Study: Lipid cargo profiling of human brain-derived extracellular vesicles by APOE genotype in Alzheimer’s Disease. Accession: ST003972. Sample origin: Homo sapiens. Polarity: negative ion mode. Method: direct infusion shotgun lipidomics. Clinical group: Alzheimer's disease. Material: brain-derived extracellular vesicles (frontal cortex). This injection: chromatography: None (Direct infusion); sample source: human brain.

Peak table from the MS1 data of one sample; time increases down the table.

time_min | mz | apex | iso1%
2.48 | 599.382 | 7.5e4 | -
2.48 | 764.525 | 7.2e4 | -
2.48 | 684.589 | 7.1e4 | -
2.48 | 737.998 | 6.8e4 | -
2.48 | 824.946 | 6.0e4 | -
2.48 | 986.940 | 6.0e4 | -
2.48 | 933.538 | 5.6e4 | -
2.49 | 776.561 | 6.9e4 | -
2.49 | 763.555 | 5.4e4 | -
2.49 | 837.854 | 5.3e4 | -
2.49 | 684.608 | 4.5e4 | -
2.49 | 606.967 | 7.4e4 | -
2.50 | 836.582 | 1.2e5 | -
2.50 | 633.400 | 1.2e5 | -
2.50 | 863.568 | 1.2e5 | -
2.50 | 973.787 | 1.1e5 | -
2.50 | 875.932 | 1.1e5 | -
2.50 | 748.529 | 1.1e5 | 45
2.50 | 800.548 | 1.1e5 | -
2.50 | 777.163 | 1.0e5 | -
2.50 | 587.348 | 1.0e5 | -
2.50 | 824.577 | 9.8e4 | -
2.50 | 640.349 | 9.6e4 | -
2.50 | 737.496 | 9.5e4 | -
2.50 | 716.526 | 9.1e4 | -
2.50 | 676.968 | 9.1e4 | -
2.50 | 871.953 | 9.0e4 | -
2.50 | 840.577 | 8.7e4 | -
2.50 | 802.562 | 8.6e4 | -
2.50 | 577.313 | 8.1e4 | -
2.50 | 615.341 | 8.1e4 | -
2.50 | 583.369 | 8.0e4 | -
2.50 | 982.851 | 8.0e4 | -
2.50 | 605.384 | 7.9e4 | -
2.50 | 833.557 | 7.7e4 | -
2.50 | 726.963 | 7.6e4 | -
2.50 | 973.841 | 7.5e4 | -
2.50 | 559.278 | 7.1e4 | -
2.50 | 679.509 | 6.7e4 | -
2.50 | 785.556 | 6.6e4 | -
